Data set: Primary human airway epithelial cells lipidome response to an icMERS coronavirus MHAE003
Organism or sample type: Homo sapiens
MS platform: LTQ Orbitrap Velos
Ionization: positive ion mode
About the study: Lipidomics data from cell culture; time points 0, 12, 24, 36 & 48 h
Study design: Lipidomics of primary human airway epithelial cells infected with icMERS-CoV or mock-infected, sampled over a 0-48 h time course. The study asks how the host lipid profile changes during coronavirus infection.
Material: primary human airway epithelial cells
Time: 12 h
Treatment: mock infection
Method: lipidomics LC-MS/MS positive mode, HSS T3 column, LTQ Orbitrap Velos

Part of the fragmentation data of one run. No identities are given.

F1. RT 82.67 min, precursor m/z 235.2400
Peak: 118.156 / 100
Peak: 138.133 / 20
Peak: 175.161 / 8
Peak: 193.158 / 13
Peak: 217.244 / 18
Peak: 218.250 / 3

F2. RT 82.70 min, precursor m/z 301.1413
Peak: 211.138 / 27
Peak: 218.845 / 23
Peak: 229.229 / 27
Peak: 257.155 / 27
Peak: 259.290 / 100
Peak: 265.322 / 22
Peak: 268.274 / 37
Peak: 269.314 / 22
Peak: 273.127 / 41

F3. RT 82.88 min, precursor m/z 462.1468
Peak: 363.362 / 3
Peak: 377.304 / 4
Peak: 402.487 / 4
Peak: 404.382 / 4
Peak: 445.197 / 100

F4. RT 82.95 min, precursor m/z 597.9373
Peak: 388.311 / 11
Peak: 469.458 / 17
Peak: 508.512 / 14
Peak: 513.031 / 38
Peak: 513.712 / 26
Peak: 515.875 / 11
Peak: 536.897 / 11
Peak: 537.839 / 57
Peak: 539.767 / 41
Peak: 540.584 / 27
Peak: 541.511 / 15
Peak: 552.516 / 12
Peak: 553.655 / 20
Peak: 555.840 / 13
Peak: 556.608 / 18
Peak: 579.608 / 83
Peak: 580.671 / 100
Peak: 581.641 / 79

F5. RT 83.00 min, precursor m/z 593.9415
Peak: 109.102 / 9
Peak: 125.058 / 7
Peak: 130.127 / 7
Peak: 163.173 / 7
Peak: 167.216 / 7
Peak: 193.050 / 10
Peak: 258.084 / 7
Peak: 282.316 / 44
Peak: 296.331 / 19
Peak: 310.310 / 100
Peak: 311.081 / 7
Peak: 327.340 / 11
Peak: 338.376 / 19
Peak: 352.394 / 41
Peak: 360.839 / 43
Peak: 419.855 / 27
Peak: 444.897 / 7
Peak: 576.649 / 22

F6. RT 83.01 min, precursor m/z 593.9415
Peak: 420.188 / 11
Peak: 437.176 / 9
Peak: 489.717 / 7
Peak: 509.281 / 25
Peak: 522.796 / 9
Peak: 533.925 / 100
Peak: 534.671 / 22
Peak: 535.577 / 21
Peak: 536.392 / 16
Peak: 537.687 / 12
Peak: 546.918 / 11
Peak: 547.699 / 7
Peak: 548.886 / 9
Peak: 549.612 / 8
Peak: 575.786 / 87
Peak: 576.755 / 84
Peak: 577.581 / 39
Peak: 585.381 / 41

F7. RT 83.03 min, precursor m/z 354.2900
Peak: 103.098 / 100
Peak: 118.147 / 28
Peak: 175.168 / 66
Peak: 267.157 / 2
Peak: 294.349 / 2
Peak: 318.376 / 3
Peak: 337.379 / 40

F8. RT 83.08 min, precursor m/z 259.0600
Peak: 80.869 / 5
Peak: 152.179 / 9
Peak: 156.993 / 6
Peak: 162.132 / 100
Peak: 162.863 / 6
Peak: 181.827 / 7
Peak: 185.164 / 47
Peak: 188.244 / 5
Peak: 199.239 / 44
Peak: 200.170 / 33
Peak: 201.199 / 8
Peak: 214.169 / 5
Peak: 218.204 / 5
Peak: 228.238 / 5
Peak: 229.173 / 48
Peak: 229.976 / 6
Peak: 241.297 / 70
Peak: 242.276 / 24

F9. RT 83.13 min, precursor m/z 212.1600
Peak: 108.105 / 4
Peak: 111.112 / 2
Peak: 126.145 / 63
Peak: 127.076 / 16
Peak: 139.169 / 59
Peak: 140.161 / 99
Peak: 140.818 / 38
Peak: 142.093 / 4
Peak: 151.160 / 2
Peak: 152.185 / 63
Peak: 155.880 / 21
Peak: 166.218 / 7
Peak: 170.211 / 46
Peak: 194.205 / 100
Peak: 195.244 / 34

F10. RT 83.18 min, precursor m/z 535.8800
Peak: 149.045 / 39
Peak: 167.055 / 15
Peak: 221.084 / 8
Peak: 223.063 / 8
Peak: 239.094 / 6
Peak: 281.051 / 49
Peak: 299.062 / 100
Peak: 320.919 / 11
Peak: 322.914 / 6
Peak: 341.017 / 8
Peak: 344.977 / 13
Peak: 359.029 / 15
Peak: 415.037 / 50
Peak: 417.857 / 34
Peak: 434.861 / 7
Peak: 451.861 / 7
Peak: 476.870 / 64
Peak: 503.108 / 7

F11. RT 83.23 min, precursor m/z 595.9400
Peak: 108.045 / 32
Peak: 121.028 / 36
Peak: 135.111 / 10
Peak: 190.852 / 11
Peak: 213.055 / 52
Peak: 335.683 / 12
Peak: 360.839 / 46
Peak: 409.107 / 54
Peak: 419.852 / 100
Peak: 434.871 / 18
Peak: 478.865 / 70
Peak: 482.793 / 10
Peak: 501.132 / 20
Peak: 503.222 / 11
Peak: 503.613 / 10
Peak: 520.363 / 14
Peak: 571.835 / 11
Peak: 577.640 / 24

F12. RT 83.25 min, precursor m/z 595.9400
Peak: 311.388 / 11
Peak: 449.507 / 12
Peak: 463.557 / 11
Peak: 495.733 / 13
Peak: 510.513 / 7
Peak: 511.342 / 29
Peak: 513.559 / 11
Peak: 518.668 / 7
Peak: 520.571 / 10
Peak: 535.437 / 49
Peak: 536.324 / 26
Peak: 537.606 / 19
Peak: 538.560 / 45
Peak: 559.678 / 12
Peak: 560.795 / 26
Peak: 577.684 / 91
Peak: 578.712 / 100
Peak: 579.679 / 52

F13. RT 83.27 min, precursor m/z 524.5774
Peak: 439.352 / 8
Peak: 440.246 / 7
Peak: 506.716 / 100
Peak: 507.707 / 58
Peak: 516.125 / 7

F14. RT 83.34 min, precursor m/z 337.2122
Peak: 165.931 / 18
Peak: 175.160 / 16
Peak: 179.190 / 100
Peak: 180.897 / 16
Peak: 223.279 / 20
Peak: 252.277 / 40
Peak: 253.178 / 34
Peak: 255.237 / 20
Peak: 263.332 / 32
Peak: 265.735 / 37
Peak: 287.315 / 14
Peak: 293.367 / 24
Peak: 294.323 / 14
Peak: 295.335 / 92
Peak: 321.177 / 38

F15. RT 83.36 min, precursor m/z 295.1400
Peak: 167.218 / 2
Peak: 181.219 / 25
Peak: 182.192 / 6
Peak: 197.148 / 8
Peak: 198.246 / 5
Peak: 207.187 / 2
Peak: 211.186 / 5
Peak: 221.199 / 5
Peak: 223.258 / 5
Peak: 224.073 / 4
Peak: 225.287 / 2
Peak: 235.299 / 10
Peak: 238.301 / 100
Peak: 239.268 / 6
Peak: 277.331 / 70
Peak: 278.320 / 48

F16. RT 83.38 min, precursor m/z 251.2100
Peak: 124.156 / 13
Peak: 154.096 / 100
Peak: 154.857 / 5
Peak: 192.102 / 6
Peak: 194.230 / 31
Peak: 235.028 / 2

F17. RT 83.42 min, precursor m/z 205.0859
Peak: 104.118 / 37
Peak: 113.078 / 9
Peak: 117.001 / 5
Peak: 121.136 / 13
Peak: 147.034 / 28
Peak: 149.156 / 89
Peak: 150.053 / 9
Peak: 161.156 / 18
Peak: 162.188 / 20
Peak: 163.154 / 100
Peak: 164.098 / 73
Peak: 176.208 / 7
Peak: 177.148 / 8

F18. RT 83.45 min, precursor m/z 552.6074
Peak: 419.986 / 31
Peak: 449.176 / 12
Peak: 492.105 / 12
Peak: 492.995 / 7
Peak: 496.418 / 10
Peak: 534.779 / 100
Peak: 535.794 / 39

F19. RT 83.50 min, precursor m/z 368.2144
Peak: 132.147 / 100
Peak: 283.296 / 2
Peak: 308.358 / 5
Peak: 310.251 / 3
Peak: 322.396 / 3
Peak: 351.399 / 8

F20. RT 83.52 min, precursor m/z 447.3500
Peak: 141.121 / 66
Peak: 141.956 / 3
Peak: 149.067 / 4
Peak: 235.205 / 11
Peak: 288.750 / 27
Peak: 299.368 / 3
Peak: 307.284 / 39
Peak: 343.213 / 7
Peak: 362.213 / 4
Peak: 363.010 / 4
Peak: 365.378 / 3
Peak: 386.400 / 3
Peak: 387.345 / 21
Peak: 388.271 / 7
Peak: 389.352 / 13
Peak: 429.451 / 39
Peak: 430.480 / 11
Peak: 431.239 / 100

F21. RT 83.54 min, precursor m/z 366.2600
Peak: 196.194 / 7
Peak: 221.114 / 7
Peak: 226.950 / 6
Peak: 265.247 / 8
Peak: 278.273 / 8
Peak: 281.125 / 21
Peak: 282.243 / 23
Peak: 284.354 / 15
Peak: 292.289 / 7
Peak: 304.351 / 10
Peak: 307.219 / 32
Peak: 308.384 / 23
Peak: 309.332 / 11
Peak: 322.348 / 20
Peak: 323.269 / 10
Peak: 332.703 / 7
Peak: 347.412 / 15
Peak: 349.427 / 100

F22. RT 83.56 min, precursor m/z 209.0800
Peak: 149.116 / 49
Peak: 150.098 / 4
Peak: 167.183 / 34
Peak: 191.177 / 100

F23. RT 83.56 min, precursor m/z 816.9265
Peak: 124.999 / 1
Peak: 184.073 / 33
Peak: 185.077 / 4
Peak: 816.926 / 100

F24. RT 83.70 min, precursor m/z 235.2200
Peak: 98.130 / 18
Peak: 113.135 / 5
Peak: 119.023 / 20
Peak: 136.157 / 26
Peak: 137.128 / 8
Peak: 138.155 / 100
Peak: 138.853 / 9
Peak: 150.189 / 4
Peak: 151.187 / 8
Peak: 152.074 / 7
Peak: 175.191 / 44
Peak: 177.218 / 26
Peak: 179.218 / 13
Peak: 191.245 / 5
Peak: 192.199 / 5
Peak: 193.125 / 70
Peak: 193.999 / 8
Peak: 217.203 / 88

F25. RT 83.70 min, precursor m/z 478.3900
Peak: 102.128 / 3
Peak: 263.903 / 2
Peak: 304.904 / 15
Peak: 322.914 / 34
Peak: 359.842 / 6
Peak: 360.839 / 26
Peak: 418.856 / 31
Peak: 419.853 / 100
Peak: 436.857 / 2
Peak: 437.864 / 4
Peak: 478.384 / 3

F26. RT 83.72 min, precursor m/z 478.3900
Peak: 357.311 / 8
Peak: 361.195 / 10
Peak: 377.421 / 7
Peak: 393.277 / 19
Peak: 394.225 / 17
Peak: 407.152 / 7
Peak: 416.332 / 7
Peak: 418.177 / 37
Peak: 419.238 / 27
Peak: 420.223 / 34
Peak: 421.402 / 25
Peak: 433.405 / 11
Peak: 435.191 / 8
Peak: 436.388 / 8
Peak: 443.543 / 10
Peak: 460.516 / 100
Peak: 461.553 / 54
Peak: 462.471 / 7

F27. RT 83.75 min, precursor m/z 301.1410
Peak: 101.131 / 5
Peak: 139.107 / 5
Peak: 169.129 / 4
Peak: 183.157 / 7
Peak: 185.115 / 13
Peak: 195.185 / 4
Peak: 212.223 / 9
Peak: 215.185 / 3
Peak: 230.203 / 4
Peak: 242.277 / 12
Peak: 243.277 / 39
Peak: 244.288 / 23
Peak: 245.210 / 4
Peak: 257.220 / 23
Peak: 266.314 / 5
Peak: 272.330 / 4
Peak: 274.260 / 8
Peak: 283.338 / 100

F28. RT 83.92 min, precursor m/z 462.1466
Peak: 377.148 / 2
Peak: 401.755 / 2
Peak: 402.457 / 3
Peak: 403.292 / 3
Peak: 404.471 / 2
Peak: 443.521 / 8
Peak: 445.151 / 100

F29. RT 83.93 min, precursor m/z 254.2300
Peak: 155.179 / 48
Peak: 169.137 / 21
Peak: 172.141 / 10
Peak: 183.165 / 7
Peak: 194.243 / 100
Peak: 209.200 / 7
Peak: 211.219 / 62
Peak: 219.233 / 9
Peak: 234.176 / 5

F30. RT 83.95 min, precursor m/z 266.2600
Peak: 140.102 / 19
Peak: 141.017 / 7
Peak: 155.179 / 3
Peak: 167.218 / 71
Peak: 168.039 / 9
Peak: 207.216 / 2
Peak: 209.265 / 100
Peak: 210.167 / 10
Peak: 249.270 / 19

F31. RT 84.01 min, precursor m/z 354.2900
Peak: 103.118 / 100
Peak: 175.169 / 73
Peak: 294.313 / 3
Peak: 336.262 / 13
Peak: 337.334 / 47

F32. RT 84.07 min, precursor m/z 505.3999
Peak: 281.300 / 5
Peak: 283.286 / 8
Peak: 343.289 / 7
Peak: 345.413 / 7
Peak: 389.359 / 7
Peak: 420.063 / 16
Peak: 421.026 / 7
Peak: 429.512 / 9
Peak: 445.424 / 31
Peak: 446.487 / 10
Peak: 447.422 / 22
Peak: 460.024 / 5
Peak: 462.338 / 5
Peak: 463.537 / 8
Peak: 464.391 / 6
Peak: 469.729 / 5
Peak: 487.729 / 100
Peak: 497.047 / 8

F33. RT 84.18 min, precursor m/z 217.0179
Peak: 86.007 / 5
Peak: 101.085 / 2
Peak: 112.121 / 4
Peak: 115.145 / 4
Peak: 116.158 / 3
Peak: 133.105 / 5
Peak: 143.130 / 12
Peak: 144.179 / 4
Peak: 144.920 / 5
Peak: 146.022 / 4
Peak: 148.090 / 3
Peak: 157.144 / 100
Peak: 158.153 / 32
Peak: 161.943 / 3
Peak: 171.935 / 3
Peak: 181.189 / 2
Peak: 200.222 / 26
Peak: 200.831 / 2

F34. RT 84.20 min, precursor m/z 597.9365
Peak: 411.404 / 10
Peak: 512.817 / 40
Peak: 513.659 / 14
Peak: 522.647 / 10
Peak: 525.603 / 13
Peak: 535.256 / 12
Peak: 537.508 / 34
Peak: 538.398 / 34
Peak: 539.652 / 19
Peak: 540.516 / 38
Peak: 552.542 / 12
Peak: 554.468 / 11
Peak: 555.522 / 19
Peak: 561.713 / 12
Peak: 562.764 / 21
Peak: 579.634 / 80
Peak: 580.663 / 100
Peak: 581.605 / 84

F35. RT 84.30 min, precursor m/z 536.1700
Peak: 149.045 / 37
Peak: 167.055 / 15
Peak: 221.084 / 9
Peak: 223.063 / 10
Peak: 239.095 / 6
Peak: 281.051 / 51
Peak: 299.062 / 100
Peak: 320.919 / 10
Peak: 341.018 / 6
Peak: 344.976 / 12
Peak: 359.028 / 16
Peak: 415.036 / 53
Peak: 417.857 / 30
Peak: 434.861 / 7
Peak: 451.862 / 9
Peak: 476.758 / 6
Peak: 476.870 / 73
Peak: 503.107 / 11

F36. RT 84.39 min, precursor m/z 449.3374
Peak: 97.101 / 34
Peak: 106.913 / 42
Peak: 109.102 / 43
Peak: 111.117 / 36
Peak: 122.894 / 28
Peak: 123.117 / 70
Peak: 149.851 / 35
Peak: 179.027 / 100
Peak: 197.037 / 44
Peak: 211.905 / 32
Peak: 249.847 / 29
Peak: 254.866 / 28
Peak: 305.670 / 29
Peak: 412.402 / 32

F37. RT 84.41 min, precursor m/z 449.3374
Peak: 99.116 / 17
Peak: 235.240 / 15
Peak: 237.291 / 23
Peak: 285.253 / 18
Peak: 290.352 / 45
Peak: 291.220 / 24
Peak: 319.265 / 16
Peak: 351.319 / 14
Peak: 361.384 / 30
Peak: 364.203 / 40
Peak: 365.308 / 33
Peak: 369.430 / 17
Peak: 389.451 / 84
Peak: 405.684 / 24
Peak: 407.492 / 39
Peak: 414.484 / 33
Peak: 432.515 / 82
Peak: 433.461 / 100

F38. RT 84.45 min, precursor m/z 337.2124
Peak: 136.119 / 3
Peak: 139.169 / 3
Peak: 141.109 / 4
Peak: 179.012 / 19
Peak: 193.206 / 3
Peak: 205.192 / 4
Peak: 209.243 / 3
Peak: 219.257 / 3
Peak: 223.221 / 6
Peak: 233.857 / 3
Peak: 243.988 / 4
Peak: 252.242 / 5
Peak: 275.300 / 6
Peak: 279.351 / 9
Peak: 293.262 / 4
Peak: 295.260 / 11
Peak: 296.363 / 3
Peak: 319.352 / 100

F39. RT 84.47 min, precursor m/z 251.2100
Peak: 137.183 / 2
Peak: 138.098 / 4
Peak: 149.151 / 2
Peak: 154.198 / 100
Peak: 154.865 / 4
Peak: 169.143 / 2
Peak: 175.227 / 7
Peak: 180.230 / 8
Peak: 191.241 / 19
Peak: 192.210 / 2
Peak: 209.248 / 7
Peak: 233.272 / 35
Peak: 234.246 / 21

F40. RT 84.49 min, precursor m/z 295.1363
Peak: 99.017 / 8
Peak: 100.081 / 11
Peak: 154.128 / 4
Peak: 169.204 / 5
Peak: 180.222 / 100
Peak: 197.251 / 16
Peak: 210.202 / 8
Peak: 211.211 / 14
Peak: 220.225 / 20
Peak: 236.262 / 19
Peak: 239.154 / 24
Peak: 239.914 / 9
Peak: 253.284 / 49

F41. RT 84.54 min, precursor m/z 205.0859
Peak: 54.944 / 8
Peak: 104.143 / 10
Peak: 108.077 / 3
Peak: 135.132 / 7
Peak: 163.212 / 100
Peak: 164.062 / 26
Peak: 167.196 / 4
Peak: 178.228 / 6

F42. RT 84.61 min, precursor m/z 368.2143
Peak: 86.114 / 7
Peak: 168.952 / 6
Peak: 194.123 / 5
Peak: 200.083 / 6
Peak: 201.195 / 7
Peak: 256.085 / 7
Peak: 262.229 / 5
Peak: 283.062 / 22
Peak: 283.993 / 6
Peak: 286.276 / 6
Peak: 310.337 / 16
Peak: 311.363 / 14
Peak: 324.379 / 10
Peak: 325.317 / 8
Peak: 332.654 / 18
Peak: 333.372 / 17
Peak: 350.417 / 100
Peak: 352.072 / 9

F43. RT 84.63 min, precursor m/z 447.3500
Peak: 85.114 / 11
Peak: 99.115 / 13
Peak: 141.099 / 72
Peak: 149.147 / 3
Peak: 235.224 / 9
Peak: 289.131 / 100
Peak: 307.273 / 45
Peak: 343.312 / 3
Peak: 362.085 / 6
Peak: 363.164 / 6
Peak: 389.364 / 7
Peak: 390.328 / 3
Peak: 403.475 / 3
Peak: 405.322 / 4
Peak: 429.518 / 39
Peak: 430.446 / 20
Peak: 431.238 / 83
Peak: 432.020 / 3

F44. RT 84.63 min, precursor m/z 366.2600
Peak: 91.004 / 18
Peak: 109.101 / 24
Peak: 154.120 / 100
Peak: 179.025 / 17
Peak: 209.167 / 16
Peak: 227.864 / 17
Peak: 236.990 / 16
Peak: 330.235 / 18
Peak: 348.214 / 24
Peak: 348.269 / 17

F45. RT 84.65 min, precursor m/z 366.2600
Peak: 83.079 / 16
Peak: 178.796 / 14
Peak: 194.231 / 13
Peak: 231.237 / 11
Peak: 235.257 / 12
Peak: 236.905 / 13
Peak: 259.184 / 20
Peak: 266.295 / 16
Peak: 278.730 / 19
Peak: 280.951 / 30
Peak: 282.229 / 27
Peak: 306.351 / 93
Peak: 307.303 / 28
Peak: 322.225 / 14
Peak: 323.336 / 28
Peak: 325.305 / 33
Peak: 349.382 / 100
Peak: 350.412 / 15

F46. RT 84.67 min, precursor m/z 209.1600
Peak: 137.134 / 2
Peak: 149.043 / 63
Peak: 149.872 / 4
Peak: 152.180 / 28
Peak: 167.058 / 35
Peak: 168.104 / 4
Peak: 191.070 / 100
Peak: 192.189 / 12

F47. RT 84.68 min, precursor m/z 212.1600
Peak: 98.005 / 5
Peak: 124.131 / 5
Peak: 126.106 / 61
Peak: 127.132 / 15
Peak: 139.131 / 35
Peak: 140.174 / 65
Peak: 141.163 / 8
Peak: 154.161 / 100
Peak: 170.221 / 29
Peak: 171.037 / 6
Peak: 177.223 / 2
Peak: 180.167 / 27
Peak: 180.956 / 2
Peak: 194.220 / 85

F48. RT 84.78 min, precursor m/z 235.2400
Peak: 133.057 / 3
Peak: 138.060 / 100
Peak: 138.890 / 3
Peak: 147.185 / 3
Peak: 151.034 / 6
Peak: 160.078 / 5
Peak: 161.165 / 5
Peak: 161.982 / 2
Peak: 165.205 / 15
Peak: 165.942 / 3
Peak: 175.216 / 44
Peak: 176.199 / 4
Peak: 193.128 / 67
Peak: 194.186 / 7
Peak: 207.213 / 10
Peak: 220.182 / 3

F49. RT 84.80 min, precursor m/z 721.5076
Peak: 184.163 / 73
Peak: 580.674 / 26
Peak: 595.587 / 58
Peak: 597.846 / 20
Peak: 602.823 / 13
Peak: 636.350 / 56
Peak: 637.322 / 22
Peak: 660.244 / 21
Peak: 661.110 / 42
Peak: 662.131 / 35
Peak: 662.922 / 13
Peak: 663.833 / 20
Peak: 679.763 / 18
Peak: 686.256 / 14
Peak: 691.964 / 13
Peak: 702.946 / 40
Peak: 703.815 / 100
Peak: 704.868 / 66

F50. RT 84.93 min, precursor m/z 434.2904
Peak: 276.239 / 14
Peak: 289.348 / 12
Peak: 321.111 / 37
Peak: 323.000 / 78
Peak: 325.117 / 31
Peak: 328.371 / 10
Peak: 335.329 / 34
Peak: 349.233 / 23
Peak: 350.338 / 22
Peak: 371.051 / 24
Peak: 374.403 / 38
Peak: 375.331 / 13
Peak: 376.318 / 53
Peak: 377.272 / 22
Peak: 398.282 / 12
Peak: 399.416 / 17
Peak: 416.415 / 100
Peak: 417.514 / 52

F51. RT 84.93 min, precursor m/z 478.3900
Peak: 102.128 / 5
Peak: 107.967 / 2
Peak: 109.101 / 2
Peak: 167.993 / 3
Peak: 263.900 / 4
Peak: 281.912 / 3
Peak: 304.904 / 16
Peak: 322.915 / 32
Peak: 359.841 / 4
Peak: 360.839 / 34
Peak: 418.856 / 17
Peak: 419.852 / 100
Peak: 436.849 / 2
Peak: 437.865 / 3

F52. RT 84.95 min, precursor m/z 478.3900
Peak: 337.687 / 16
Peak: 357.389 / 16
Peak: 375.652 / 15
Peak: 392.714 / 15
Peak: 393.326 / 14
Peak: 393.966 / 20
Peak: 415.320 / 17
Peak: 418.334 / 38
Peak: 419.352 / 58
Peak: 420.429 / 50
Peak: 421.415 / 23
Peak: 432.505 / 17
Peak: 433.675 / 22
Peak: 435.486 / 20
Peak: 437.452 / 18
Peak: 442.526 / 15
Peak: 459.740 / 42
Peak: 461.485 / 100

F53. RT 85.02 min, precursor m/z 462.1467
Peak: 377.299 / 6
Peak: 402.438 / 4
Peak: 444.496 / 17
Peak: 445.300 / 100

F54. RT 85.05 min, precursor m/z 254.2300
Peak: 99.130 / 5
Peak: 112.118 / 4
Peak: 124.057 / 5
Peak: 128.065 / 2
Peak: 155.180 / 14
Peak: 169.158 / 9
Peak: 177.063 / 3
Peak: 179.230 / 32
Peak: 183.166 / 4
Peak: 184.199 / 4
Peak: 198.248 / 11
Peak: 211.253 / 10
Peak: 212.242 / 18
Peak: 218.272 / 4
Peak: 226.269 / 5
Peak: 237.284 / 100

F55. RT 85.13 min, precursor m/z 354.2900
Peak: 103.116 / 100
Peak: 175.177 / 82
Peak: 267.217 / 2
Peak: 294.307 / 2
Peak: 296.307 / 2
Peak: 335.301 / 3
Peak: 337.380 / 41

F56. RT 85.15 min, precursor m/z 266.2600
Peak: 127.109 / 8
Peak: 141.186 / 3
Peak: 150.988 / 11
Peak: 152.128 / 24
Peak: 154.177 / 21
Peak: 155.007 / 3
Peak: 166.215 / 70
Peak: 167.182 / 78
Peak: 168.123 / 4
Peak: 181.202 / 10
Peak: 191.216 / 3
Peak: 208.260 / 19
Peak: 209.240 / 100
Peak: 210.045 / 5
Peak: 223.219 / 4
Peak: 224.255 / 7
Peak: 248.273 / 40
Peak: 249.253 / 12

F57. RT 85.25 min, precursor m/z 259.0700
Peak: 98.107 / 3
Peak: 103.083 / 5
Peak: 129.111 / 4
Peak: 129.913 / 3
Peak: 138.171 / 4
Peak: 142.842 / 4
Peak: 151.163 / 8
Peak: 162.177 / 100
Peak: 163.146 / 3
Peak: 176.123 / 3
Peak: 185.211 / 60
Peak: 187.079 / 5
Peak: 200.252 / 14
Peak: 211.197 / 2
Peak: 215.213 / 8
Peak: 216.140 / 5
Peak: 229.168 / 54
Peak: 242.289 / 22

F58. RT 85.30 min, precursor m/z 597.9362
Peak: 428.107 / 15
Peak: 448.024 / 11
Peak: 478.522 / 19
Peak: 495.606 / 10
Peak: 512.409 / 26
Peak: 513.336 / 47
Peak: 537.946 / 42
Peak: 538.781 / 14
Peak: 539.691 / 17
Peak: 540.548 / 13
Peak: 551.593 / 12
Peak: 553.742 / 18
Peak: 561.616 / 28
Peak: 562.811 / 17
Peak: 565.593 / 19
Peak: 579.713 / 58
Peak: 580.798 / 100
Peak: 581.674 / 45

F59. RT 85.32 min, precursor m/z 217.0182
Peak: 85.036 / 6
Peak: 102.120 / 13
Peak: 112.131 / 33
Peak: 121.104 / 10
Peak: 143.150 / 22
Peak: 146.043 / 6
Peak: 151.180 / 13
Peak: 156.115 / 16
Peak: 158.183 / 64
Peak: 171.146 / 20
Peak: 173.008 / 100
Peak: 175.135 / 27
Peak: 176.149 / 77
Peak: 177.217 / 6
Peak: 182.192 / 10
Peak: 189.223 / 12

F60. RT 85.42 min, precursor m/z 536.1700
Peak: 149.045 / 36
Peak: 167.055 / 14
Peak: 221.084 / 9
Peak: 223.064 / 9
Peak: 239.094 / 6
Peak: 281.051 / 51
Peak: 299.062 / 100
Peak: 320.919 / 9
Peak: 322.915 / 4
Peak: 341.018 / 6
Peak: 344.976 / 11
Peak: 359.028 / 16
Peak: 415.037 / 52
Peak: 417.857 / 22
Peak: 451.862 / 6
Peak: 476.757 / 5
Peak: 476.870 / 55
Peak: 503.107 / 11
